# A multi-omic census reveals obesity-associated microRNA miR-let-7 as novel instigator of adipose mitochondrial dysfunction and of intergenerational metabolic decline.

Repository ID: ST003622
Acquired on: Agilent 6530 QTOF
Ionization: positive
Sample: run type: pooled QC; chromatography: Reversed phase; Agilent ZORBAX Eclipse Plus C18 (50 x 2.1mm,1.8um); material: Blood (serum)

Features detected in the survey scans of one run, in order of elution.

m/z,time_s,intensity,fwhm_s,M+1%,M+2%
782.767,52,3.5e3,2,-,-
452.844,52,3.0e3,2,-,-
259.064,53,2.9e3,2,-,-
272.946,53,2.3e3,2,-,-
974.810,53,4.0e3,1,-,-
582.865,53,2.4e3,1,-,-
228.955,53,2.0e3,2,-,-
142.948,53,2.0e3,1,-,-
830.805,53,1.7e3,1,-,-
354.896,54,3.5e3,1,-,-
412.853,54,3.0e3,1,-,-
422.882,54,2.8e3,1,-,-
234.895,54,2.7e3,2,-,-
536.799,54,2.7e3,2,-,-
480.843,54,2.3e3,1,-,-
342.870,54,3.9e3,1,-,-
468.816,54,2.6e3,1,-,-
148.936,54,2.2e3,2,-,-
596.758,54,2.0e3,1,-,-
528.770,54,1.7e3,1,-,-
224.869,54,1.5e3,3,-,-
150.933,54,8.5e2,3,-,-
402.825,54,2.8e3,2,-,-
392.797,54,2.7e3,3,-,-
400.829,54,2.5e3,3,-,-
334.837,54,2.4e3,3,-,-
460.785,54,1.8e3,2,-,-
518.745,54,1.6e3,3,-,-
586.729,54,1.2e3,2,-,-
452.754,54,1.1e3,2,-,-
578.698,54,1.1e3,2,-,-
516.746,54,9.3e2,2,-,-
646.686,54,9.0e2,1,-,-
264.853,55,2.9e3,3,-,-
266.851,55,2.7e3,2,-,-
450.755,55,1.7e3,2,-,-
322.813,55,1.6e3,2,-,-
382.768,55,1.6e3,3,-,-
276.880,55,1.5e3,2,-,-
576.699,55,1.4e3,2,-,-
384.764,55,1.3e3,2,-,-
442.726,55,1.2e3,2,-,-
888.553,55,6.9e2,4,-,-
324.809,55,1.7e3,3,-,-
112.896,55,1.6e3,6,-,-
235.056,55,1.4e3,2,-,-
440.725,55,1.2e3,2,-,-
211.142,55,4.0e3,2,-,-
189.160,55,2.4e3,3,-,-
221.020,55,1.7e3,1,-,-
510.707,55,8.9e2,2,-,-
152.067,56,2.2e3,2,-,-
222.872,56,1.8e3,1,-,-
458.783,56,1.4e3,2,-,-
566.674,56,8.5e2,2,-,-
380.773,56,8.4e2,2,-,-
498.684,56,7.9e2,1,-,-
592.676,56,6.9e2,2,-,-
113.022,56,3.4e3,2,-,-
134.019,56,1.1e3,2,-,-
427.089,56,1.0e3,1,-,-
213.075,56,9.1e2,2,-,-
114.892,56,7.5e2,7,-,-
98.920,56,2.4e3,12,-,-
271.042,56,2.0e3,1,-,-
138.907,57,2.8e3,13,-,-
140.904,57,2.2e3,11,-,-
200.860,57,1.5e3,10,-,-
249.003,57,1.1e3,2,-,-
848.594,57,7.2e2,4,-,-
198.863,57,4.1e3,9,-,-
196.866,57,3.8e3,10,-,-
378.925,57,3.5e3,7,-,-
492.845,57,2.7e3,4,-,-
496.841,57,2.6e3,4,-,-
372.739,57,2.4e3,9,-,-
432.694,57,2.3e3,5,-,-
88.076,57,2.1e3,1,-,-
258.820,57,2.1e3,4,-,-
314.780,57,2.1e3,9,-,-
374.735,57,2.0e3,9,-,-
285.903,57,1.7e3,2,-,-
388.712,57,1.7e3,7,-,-
316.779,57,1.6e3,7,-,-
152.032,57,1.5e3,2,-,-
448.666,57,1.5e3,5,-,-
490.654,57,1.4e3,4,-,-
178.057,57,1.3e3,2,-,-
164.028,57,1.3e3,3,-,-
380.925,57,1.3e3,2,-,-
548.610,57,1.2e3,4,-,-
428.701,57,1.2e3,5,-,-
844.591,57,1.1e3,3,-,-
60.081,57,1.0e3,3,-,-
434.691,57,9.7e2,7,-,-
287.899,57,9.7e2,2,-,-
185.959,57,9.1e2,5,-,-
306.960,57,8.9e2,3,-,-
461.778,57,8.8e2,3,-,-
492.649,57,8.7e2,3,-,-
782.443,57,8.7e2,6,-,-
270.801,57,8.7e2,4,-,-
392.899,57,8.5e2,1,-,-
798.420,57,8.3e2,5,-,-
788.621,57,8.3e2,6,-,-
343.866,57,8.2e2,7,-,-
784.631,57,7.4e2,3,-,-
519.731,57,7.3e2,2,-,-
392.706,57,7.1e2,3,-,-
450.668,57,6.9e2,3,-,-
376.930,57,4.1e3,3,-,-
256.822,57,3.4e3,11,-,-
254.825,57,3.4e3,9,-,-
127.039,57,3.0e3,2,-,-
177.133,57,2.7e3,2,-,-
85.029,57,2.7e3,2,-,-
430.694,57,2.1e3,4,-,-
102.056,57,1.8e3,3,-,-
84.045,57,1.5e3,1,-,-
74.061,57,1.3e3,2,-,-
350.049,57,1.3e3,2,-,-
370.743,57,1.2e3,7,-,-
212.839,57,1.1e3,11,-,-
408.008,57,1.0e3,4,-,-
564.584,57,1.0e3,8,-,-
846.590,57,9.7e2,3,-,-
265.109,57,9.6e2,2,-,-
343.861,57,9.5e2,2,-,-
508.822,57,8.8e2,9,-,-
345.862,57,8.1e2,4,-,-
486.659,57,7.9e2,2,-,-
332.753,57,7.3e2,8,-,-
550.801,57,7.1e2,3,-,-
148.004,58,4.3e3,5,-,-
320.132,58,4.0e3,3,-,-
159.076,58,2.0e3,3,-,-
430.698,58,1.9e3,9,-,-
103.039,58,1.8e3,3,-,-
126.023,58,1.8e3,3,-,-
214.057,58,1.5e3,3,-,-
163.060,58,1.5e3,1,-,-
488.657,58,1.3e3,7,-,-
510.818,58,1.3e3,7,-,-
98.984,58,1.1e3,1,-,-
227.946,58,1.1e3,2,-,-
670.717,58,9.9e2,8,-,-
786.634,58,8.8e2,2,-,-
668.725,58,8.2e2,3,-,-
280.846,58,7.2e2,2,-,-
848.581,58,6.9e2,7,-,-
328.756,58,6.8e2,10,-,-
292.198,58,2.8e3,5,-,-
137.071,58,2.0e3,3,-,-
158.039,58,1.1e3,1,-,-
334.944,58,7.2e2,3,-,-
672.711,58,7.0e2,7,-,-
245.076,58,3.7e3,3,-,-
506.625,58,1.1e3,4,-,-
272.795,58,9.9e2,9,-,-
552.801,58,8.8e2,3,-,-
151.144,59,3.5e3,2,-,-
323.004,59,2.0e3,9,-,-
263.081,59,1.8e3,2,-,-
131.080,59,8.1e2,3,-,-
344.984,59,8.0e2,2,-,-
922.511,59,7.9e2,3,-,-
200.069,59,2.2e3,4,-,-
157.094,59,1.9e3,3,-,-
152.026,59,1.6e3,3,-,-
316.112,59,1.3e3,2,-,-
125.021,59,1.1e3,3,-,-
390.713,59,9.8e2,4,-,-
498.839,59,9.5e2,9,-,-
76.077,59,8.1e2,2,-,-
83.022,59,3.3e3,6,-,-
276.118,59,1.7e3,1,-,-
515.024,59,1.3e3,2,-,-
428.093,59,1.2e3,3,-,-
518.864,59,7.0e2,3,-,-
214.010,59,6.9e2,3,-,-
122.063,60,2.7e3,4,-,-
301.175,60,1.8e3,2,-,-
172.031,60,1.2e3,2,-,-
191.147,60,1.1e3,2,-,-
158.043,60,9.3e2,3,-,-
334.121,60,8.4e2,3,-,-
90.056,60,3.1e3,3,-,-
449.077,60,2.9e3,3,22,15
176.041,60,2.7e3,3,-,-
320.227,60,2.0e3,2,-,-
471.058,60,1.8e3,3,-,-
298.100,60,1.3e3,4,-,-
533.278,60,9.3e2,2,-,-
104.070,60,4.1e3,4,-,-
138.053,60,3.8e3,3,-,-
181.021,60,1.9e3,3,-,-
276.121,60,1.8e3,3,-,-
285.130,60,1.7e3,2,-,-
214.836,60,1.4e3,9,-,-
380.927,60,1.1e3,2,-,-
